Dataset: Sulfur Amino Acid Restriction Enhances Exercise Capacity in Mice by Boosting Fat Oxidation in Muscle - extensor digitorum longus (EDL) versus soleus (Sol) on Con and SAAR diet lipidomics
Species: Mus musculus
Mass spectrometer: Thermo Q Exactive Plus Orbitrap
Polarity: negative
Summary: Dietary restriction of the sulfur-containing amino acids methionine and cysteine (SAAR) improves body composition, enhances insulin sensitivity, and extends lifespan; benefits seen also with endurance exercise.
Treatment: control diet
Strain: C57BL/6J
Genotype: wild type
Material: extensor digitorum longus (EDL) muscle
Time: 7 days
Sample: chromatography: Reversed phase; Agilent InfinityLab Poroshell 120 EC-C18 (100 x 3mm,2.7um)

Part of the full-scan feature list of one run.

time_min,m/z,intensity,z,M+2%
9.83,216.880,8.9e4,-,-
9.86,757.610,4.4e5,1,-
9.86,415.307,3.5e5,-,-
9.86,479.410,2.9e5,-,-
9.86,669.510,1.5e5,1,-
9.86,488.098,1.3e5,-,-
9.86,411.201,1.2e5,-,-
9.86,507.311,1.1e5,-,-
9.86,299.150,1.0e5,-,-
9.86,490.099,9.8e4,-,-
9.88,615.442,8.6e5,1,12
9.88,760.586,6.0e5,1,-
9.88,733.566,4.2e5,1,-
9.88,439.379,2.6e5,-,-
9.88,391.230,2.5e5,-,-
9.88,399.199,2.0e5,-,-
9.88,350.176,2.0e5,-,-
9.88,491.098,1.8e5,-,-
9.88,687.411,1.4e5,-,-
9.88,591.441,1.3e5,-,-
9.88,375.234,1.3e5,-,-
9.88,375.290,1.3e5,-,-
9.88,477.394,1.2e5,-,-
9.88,677.985,1.0e5,-,-
9.88,812.506,9.7e4,-,-
9.88,485.098,9.5e4,-,-
9.88,311.223,9.3e4,-,-
9.88,848.567,9.1e4,-,-
9.88,871.518,8.8e4,-,-
9.88,553.483,8.6e4,-,-
9.90,383.317,1.8e5,-,-
9.90,864.561,1.6e5,1,-
9.90,373.275,1.4e5,-,-
9.90,387.291,1.1e5,-,-
9.90,597.400,9.4e4,-,-
9.90,523.473,8.4e4,-,-
9.93,409.369,5.5e5,1,-
9.95,603.442,7.9e5,1,11
9.95,993.860,4.9e5,1,21
9.95,253.254,1.8e5,-,-
9.95,811.497,1.2e5,-,-
9.97,530.198,3.5e5,1,-
9.97,386.195,3.2e5,1,-
9.97,811.587,2.0e5,1,-
9.97,499.364,1.5e5,-,-
9.97,657.510,1.4e5,-,-
9.97,741.986,1.1e5,-,-
9.97,331.227,1.1e5,-,-
9.97,416.310,1.1e5,-,-
9.97,679.981,1.0e5,-,-
9.97,315.254,9.7e4,-,-
9.97,485.348,9.4e4,-,-
9.97,715.004,9.0e4,-,-
10.00,725.642,6.5e5,1,-
10.00,465.223,4.5e5,1,-
10.00,793.629,4.4e5,1,-
10.00,610.409,3.3e5,1,-
10.00,819.650,2.6e5,1,-
10.00,302.053,2.2e5,-,-
10.00,679.633,1.9e5,-,-
10.00,912.560,1.7e5,-,-
10.00,786.639,1.6e5,-,-
10.00,821.660,1.5e5,-,-
10.00,837.626,1.5e5,-,-
10.00,945.790,1.4e5,1,-
10.00,595.494,1.3e5,-,-
10.00,385.169,1.2e5,-,-
10.00,441.212,1.1e5,-,-
10.00,437.192,1.1e5,-,-
10.00,739.018,1.0e5,-,-
10.00,441.179,1.0e5,-,-
10.00,361.173,1.0e5,-,-
10.00,769.668,9.5e4,-,-
10.02,359.177,3.2e5,-,-
10.02,302.392,1.9e5,-,-
10.02,481.299,1.7e5,-,-
10.02,416.022,1.3e5,-,-
10.02,704.021,1.1e5,-,-
10.02,381.262,1.0e5,-,-
10.02,527.431,8.9e4,-,-
10.02,398.208,8.8e4,-,-
10.02,427.166,8.8e4,-,-
10.04,683.595,5.5e5,1,-
10.04,393.338,4.4e5,1,-
10.04,659.550,4.3e5,1,31
10.04,686.569,4.2e5,1,-
10.04,555.442,2.1e5,-,-
10.04,547.226,2.0e5,-,-
10.04,369.205,1.3e5,-,-
10.04,379.229,1.2e5,-,-
10.04,817.584,1.1e5,-,-
10.04,577.424,9.7e4,-,-
10.04,471.348,9.6e4,-,-
10.04,423.348,8.8e4,-,-
10.07,301.380,5.3e5,1,-
10.07,965.759,4.9e5,1,39
10.07,806.607,4.0e5,-,-
10.07,953.829,3.6e5,1,-
10.07,775.620,3.0e5,-,-
10.07,734.949,2.2e5,-,-
10.07,760.276,2.0e5,-,-
10.07,707.427,2.0e5,1,-
10.07,497.421,1.9e5,1,-
10.07,823.623,1.5e5,1,-
10.07,763.255,1.5e5,1,-
10.07,834.603,1.3e5,1,-
10.07,877.486,1.1e5,-,-
10.07,831.645,9.9e4,-,-
10.07,925.796,8.5e4,-,-
10.09,699.600,7.5e5,1,20
10.09,779.588,6.1e5,1,42
10.09,301.045,5.0e5,-,-
10.09,397.205,3.2e5,-,-
10.09,760.302,3.0e5,1,-
10.09,439.252,3.0e5,-,-
10.09,511.437,2.7e5,-,-
10.09,425.400,2.6e5,-,-
10.09,763.280,2.4e5,-,-
10.09,997.764,2.0e5,1,-
10.09,537.452,1.9e5,1,-
10.09,404.296,1.9e5,-,-
10.09,507.442,1.5e5,-,-
10.09,817.541,1.4e5,-,-
10.09,795.588,1.2e5,1,47
10.09,860.448,1.2e5,1,103
10.09,829.630,1.1e5,1,-
10.09,543.442,9.8e4,-,-
10.09,993.789,9.6e4,1,-
10.11,831.556,5.0e5,1,24
10.11,857.594,3.4e5,1,-
10.11,941.828,3.3e5,1,36
10.11,758.962,3.0e5,1,-
10.11,761.933,2.5e5,1,-
10.11,335.220,2.5e5,-,-
10.11,367.322,2.1e5,1,-
10.11,495.442,1.7e5,-,-
10.11,923.632,1.2e5,1,-
10.11,817.630,1.2e5,1,-
10.11,803.618,1.1e5,1,98
10.11,484.084,8.7e4,-,-
10.11,577.484,8.6e4,-,-
10.14,789.636,3.2e5,1,-
10.14,525.452,1.6e5,-,-
10.14,785.448,1.6e5,-,-
10.14,831.491,1.5e5,-,-
10.14,425.218,1.4e5,-,-
10.14,760.314,1.4e5,-,-
10.14,491.411,1.3e5,-,-
10.14,319.228,1.2e5,-,-
10.14,282.244,1.2e5,-,-
10.14,787.620,1.0e5,1,-
10.14,868.535,8.7e4,-,-
10.16,807.610,2.1e5,1,-
10.16,270.252,1.5e5,-,-
10.16,736.231,1.5e5,-,-
10.16,291.233,1.4e5,-,-
10.16,821.643,9.2e4,-,-
10.16,837.511,8.7e4,-,-
10.18,372.291,7.8e5,1,-
10.18,242.176,5.9e5,1,-
10.18,499.364,2.1e5,1,-
10.18,405.300,1.0e5,-,-
10.18,377.306,1.0e5,-,-
10.18,897.569,9.2e4,-,-
10.20,282.252,1.7e5,-,-
10.20,641.427,1.3e5,-,-
10.20,763.291,1.1e5,-,-
10.20,835.504,8.9e4,-,-
10.23,421.369,3.5e5,1,-
10.23,847.554,9.4e4,-,-
10.25,311.260,1.5e5,-,-
10.28,387.026,9.2e4,-,-
10.28,711.449,9.1e4,-,-
10.30,386.328,3.0e5,-,-
10.30,459.361,3.0e5,1,33
10.30,846.551,1.7e5,-,-
10.30,505.388,1.4e5,-,-
10.30,894.550,1.4e5,1,-
10.30,486.380,1.1e5,-,-
10.30,335.179,9.6e4,-,-
10.30,293.249,9.6e4,-,-
10.32,323.221,4.7e5,1,-
10.32,956.587,1.6e5,1,-
10.32,713.584,1.2e5,-,-
10.37,493.427,5.6e5,1,-
10.37,757.611,4.1e5,1,-
10.37,760.589,3.4e5,1,-
10.37,733.567,2.6e5,1,-
10.37,655.444,1.3e5,1,-
10.37,467.374,9.5e4,-,-
10.39,497.291,2.8e5,1,-
10.39,439.416,1.6e5,1,-
10.39,556.422,1.3e5,1,-
10.39,397.332,1.2e5,-,-
10.42,409.236,3.0e5,1,-
10.42,283.243,1.6e5,-,-
10.42,822.552,1.5e5,1,-
10.42,836.509,1.5e5,-,-
10.42,337.194,1.2e5,-,-
10.42,341.306,1.1e5,-,-
